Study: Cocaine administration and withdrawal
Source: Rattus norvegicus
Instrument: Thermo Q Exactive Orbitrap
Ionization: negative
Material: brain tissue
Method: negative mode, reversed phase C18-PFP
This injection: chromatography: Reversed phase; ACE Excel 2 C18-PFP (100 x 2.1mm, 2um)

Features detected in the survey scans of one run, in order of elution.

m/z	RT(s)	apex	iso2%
684.7	332	4.8e4	-
295.3	333	1.7e6	3
500.3	334	4.0e5	5
394.4	334	4.9e4	-
790.6	334	4.8e4	-
835.4	334	4.3e4	-
476.4	334	7.7e5	5
614.1	334	9.1e4	-
639.4	334	8.2e4	-
650.4	334	4.7e4	-
318.6	335	2.5e7	3
317.7	335	9.2e6	-
637.5	335	1.6e6	-
316.7	335	9.4e5	-
636.5	335	8.2e5	-
315.7	335	1.1e5	-
364.2	335	7.2e4	-
649.6	335	6.0e4	-
664.2	335	4.3e4	-
416.1	335	4.3e4	-
601.5	335	1.5e5	-
346.4	335	1.1e5	-
602.1	336	8.5e5	9
600.9	336	2.1e5	-
616.1	336	1.1e5	-
792.4	336	8.1e4	-
599.9	336	4.8e4	-
283.3	336	6.1e7	2
566.9	336	8.8e6	6
566.1	336	1.4e6	-
329.0	336	2.3e5	-
615.3	336	1.8e5	-
395.5	336	6.3e4	-
729.2	336	5.4e4	-
629.0	337	1.1e5	-
924.7	337	6.0e4	-
366.9	337	5.9e4	-
328.4	337	4.8e4	-
589.5	337	4.5e4	-
686.0	337	4.3e4	-
564.0	337	4.3e4	-
661.2	337	4.3e4	-
855.6	337	6.7e4	-
635.5	337	1.1e5	-
803.4	337	4.9e4	-
592.0	338	8.7e4	-
820.2	339	2.3e5	-
309.3	339	1.4e6	4
508.5	339	3.4e5	11
660.7	339	4.5e4	-
478.3	340	3.1e5	5
363.2	340	2.4e5	7
257.3	340	6.6e4	-
295.3	340	6.3e4	-
219.3	340	4.4e4	-
275.2	340	1.3e5	-
902.6	340	4.5e4	-
684.9	341	5.7e4	-
297.3	341	4.2e5	-
568.0	341	1.6e5	8
452.4	341	8.9e4	-
554.0	341	6.5e4	-
671.4	342	7.9e4	-
788.3	342	1.0e5	-
832.1	343	2.5e6	13
802.4	344	6.9e4	-
297.3	344	6.3e5	11
835.1	344	7.6e4	-
478.3	345	1.5e6	6
618.0	345	9.6e4	15
695.5	345	8.8e4	22
403.4	345	7.5e4	-
831.3	346	5.8e5	-
789.4	346	7.9e4	-
594.0	347	2.2e5	-
580.1	347	7.5e4	-
818.2	347	1.7e6	-
389.2	347	1.2e6	5
283.3	347	6.9e5	-
301.2	347	4.9e5	-
406.9	347	1.6e5	-
315.3	347	1.5e5	-
375.1	347	1.5e5	-
418.7	347	1.3e5	5
282.4	347	7.7e4	-
297.3	348	5.0e4	-
315.1	348	1.3e5	-
821.2	349	5.7e4	-
819.2	349	7.9e5	-
459.5	349	4.9e4	24
817.6	349	2.8e5	-
277.2	350	1.2e6	-
365.2	350	4.0e5	6
350.8	350	3.3e5	-
394.2	350	2.2e5	-
394.9	350	1.8e5	16
291.3	350	1.0e5	-
383.0	350	9.4e4	-
259.2	351	3.3e5	3
874.6	351	5.3e4	-
